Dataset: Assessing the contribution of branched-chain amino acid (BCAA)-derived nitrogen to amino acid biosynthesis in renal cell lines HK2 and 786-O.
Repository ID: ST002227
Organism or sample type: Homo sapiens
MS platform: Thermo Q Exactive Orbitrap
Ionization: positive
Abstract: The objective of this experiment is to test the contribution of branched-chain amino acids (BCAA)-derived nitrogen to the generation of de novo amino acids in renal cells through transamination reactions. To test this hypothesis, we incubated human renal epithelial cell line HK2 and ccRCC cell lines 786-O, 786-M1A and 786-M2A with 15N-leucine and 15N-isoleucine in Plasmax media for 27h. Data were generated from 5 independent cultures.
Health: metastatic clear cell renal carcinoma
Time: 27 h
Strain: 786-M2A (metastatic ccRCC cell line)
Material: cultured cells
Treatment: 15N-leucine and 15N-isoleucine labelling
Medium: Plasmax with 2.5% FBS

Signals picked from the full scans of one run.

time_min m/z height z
13.87 114.091 2.8e6 -
13.87 369.248 1.5e6 1
13.90 138.074 4.4e7 1
13.90 137.075 2.6e6 1
13.90 189.159 2.0e6 1
13.90 137.054 1.9e6 1
13.90 137.064 1.6e6 -
13.90 137.114 1.3e6 -
13.92 137.065 5.4e6 -
13.94 137.066 4.4e6 -
13.94 137.078 2.0e6 1
13.94 137.056 1.7e6 1
14.00 137.087 2.2e6 1
14.24 100.112 2.1e6 -
14.28 133.097 3.3e6 1
14.28 116.070 2.3e6 1
14.43 161.128 3.8e6 1
14.51 89.107 2.6e6 -
14.54 139.017 2.6e6 -
14.65 89.107 2.8e6 -
14.65 139.017 2.5e6 -
14.69 322.076 3.7e6 1
14.80 246.180 6.1e6 1
14.80 89.107 3.2e6 -
14.92 114.091 2.8e6 -
15.23 147.112 4.8e6 1
15.25 130.086 2.3e6 1
15.32 139.017 3.0e6 -
15.32 157.169 1.3e6 -
15.42 89.107 4.4e6 -
15.51 331.001 3.7e6 -
15.53 89.107 4.6e6 -
15.60 175.118 1.5e6 1
15.79 139.017 2.9e6 -
15.96 89.107 5.0e6 1
15.96 111.117 2.2e6 -
16.09 139.017 3.0e6 -
16.17 89.107 4.7e6 -
16.17 218.186 1.2e6 -
16.35 139.017 2.9e6 -
16.37 89.107 4.2e6 -
16.48 89.107 4.0e6 -
16.54 97.991 1.4e6 -
16.58 250.999 1.3e6 1
16.60 139.017 3.1e6 1
16.63 135.101 1.5e6 -
16.69 89.107 3.8e6 -
16.84 139.017 2.8e6 -
16.92 89.107 3.2e6 -
16.92 135.101 1.4e6 -
16.97 330.007 1.2e6 -
17.03 139.017 2.9e6 -
17.03 135.101 1.6e6 -
17.20 111.116 2.3e6 1
17.37 128.948 1.6e6 -
17.39 212.032 1.6e6 -
17.41 202.921 2.1e6 -
17.41 268.892 1.2e6 -
17.48 212.935 4.9e6 1
17.48 358.917 2.9e6 -
17.48 274.935 2.5e6 -
17.48 128.949 2.2e6 -
17.48 442.899 1.7e6 -
17.48 128.969 1.5e6 -
17.48 128.960 1.4e6 -
17.50 168.945 6.1e7 1
17.50 296.917 2.0e7 1
17.50 380.899 1.3e7 -
17.50 526.881 9.6e6 1
17.50 464.881 9.3e6 1
17.50 486.863 9.2e6 1
17.50 548.863 8.1e6 1
17.50 610.863 3.9e6 1
17.50 128.948 3.2e6 -
17.50 658.772 2.1e6 1
17.50 398.884 1.5e6 -
17.52 234.917 1.1e8 1
17.52 318.899 3.3e7 1
17.52 340.881 3.3e7 1
17.52 380.873 1.9e7 1
17.52 402.881 1.7e7 1
17.52 446.845 1.2e7 1
17.52 424.863 1.2e7 -
17.52 252.927 1.2e7 -
17.52 570.845 7.7e6 1
17.52 632.845 7.5e6 1
17.52 486.837 6.6e6 1
17.52 552.809 6.5e6 1
17.52 508.845 5.4e6 1
17.52 654.827 5.3e6 1
17.52 358.891 5.0e6 -
17.52 716.827 4.8e6 1
17.52 592.827 4.5e6 1
17.52 676.809 3.7e6 1
17.52 530.827 3.7e6 1
17.52 694.845 3.3e6 1
17.52 309.202 3.3e6 1
17.52 636.791 3.1e6 1
17.52 420.866 2.5e6 -
17.52 738.809 2.5e6 1
17.52 698.790 2.0e6 -
17.52 354.894 1.9e6 -
17.52 720.773 1.4e6 -
17.54 128.953 4.2e8 1
17.54 274.909 8.1e7 1
17.54 208.938 1.0e7 1
17.54 314.902 5.1e6 1
17.54 614.809 3.2e6 -
17.54 592.801 2.2e6 1
17.60 568.782 1.4e6 1
17.63 78.955 2.2e6 -
17.65 396.847 4.2e6 1
17.65 480.855 2.1e6 1
17.65 502.837 2.1e6 1
17.65 648.819 1.6e6 1
17.65 502.811 1.4e6 -
17.65 670.801 1.3e6 1
17.67 290.883 1.5e7 1
17.67 334.873 6.7e6 1
17.67 356.855 6.5e6 1
17.67 418.855 3.1e6 1
17.67 396.873 2.8e6 1
17.67 542.855 2.2e6 1
17.67 462.818 2.2e6 1
17.67 440.837 1.9e6 -
17.67 564.837 1.7e6 -
17.67 586.819 1.4e6 1
17.69 250.891 2.3e7 1
17.69 312.891 3.7e6 1
17.69 268.901 3.0e6 -
17.71 144.927 7.5e7 1
17.71 184.919 1.4e7 1
17.71 78.955 3.6e6 -
17.71 224.912 2.1e6 -
17.71 228.909 1.5e6 -
17.71 412.821 1.2e6 -
17.73 306.857 3.9e6 1
17.73 350.847 2.1e6 1
17.73 372.829 1.9e6 -
17.75 266.865 6.5e6 1
17.75 200.893 3.9e6 -
17.78 160.901 1.6e7 1
17.78 94.929 2.1e6 -
17.80 176.875 1.4e6 -
17.84 94.929 1.9e6 -
17.84 325.176 1.6e6 1
17.93 250.050 4.9e6 1
18.10 111.116 2.3e6 -
18.20 139.017 1.9e6 -
18.52 135.101 1.5e6 -
18.73 139.017 2.6e6 -
18.88 139.017 2.7e6 -
19.10 139.017 2.6e6 -
19.23 146.165 9.4e6 -
19.23 139.017 3.1e6 -
19.23 135.101 1.6e6 -
19.25 97.991 1.5e6 -
19.55 139.017 2.9e6 -
19.68 135.101 1.5e6 -
19.79 139.017 2.6e6 -
19.96 135.101 1.5e6 -
20.07 139.017 2.6e6 -
20.11 111.117 2.7e6 -
20.14 135.101 1.6e6 -
20.35 135.101 1.4e6 -
20.37 139.017 2.8e6 -
20.37 97.991 1.6e6 -
20.63 139.017 2.7e6 -
20.78 234.076 5.6e6 -
20.87 135.101 1.5e6 -
20.87 97.991 1.5e6 -
21.10 111.117 2.9e6 -
21.10 135.101 1.5e6 -
21.15 212.094 3.2e7 1
21.15 194.084 6.4e6 -
21.30 276.195 4.1e6 1
21.36 310.234 1.9e6 1
21.36 98.984 1.2e6 -
21.38 288.252 5.3e6 1
21.43 111.117 2.4e6 -
21.47 316.284 1.6e6 1
21.49 388.226 1.3e6 1
21.71 135.101 1.4e6 -
22.46 104.070 3.2e6 -
22.55 135.101 1.4e6 -
22.96 83.060 1.3e6 -
23.21 100.112 1.4e6 -
23.21 83.060 1.4e6 -
23.45 100.112 1.5e6 -
23.45 135.101 1.2e6 -
23.49 228.268 1.8e6 -
23.58 83.060 1.4e6 -
23.67 83.060 1.4e6 -
23.88 83.060 1.4e6 -
24.18 83.060 1.6e6 -
24.29 100.112 1.6e6 -
24.48 83.060 1.5e6 -
24.68 83.060 1.6e6 -
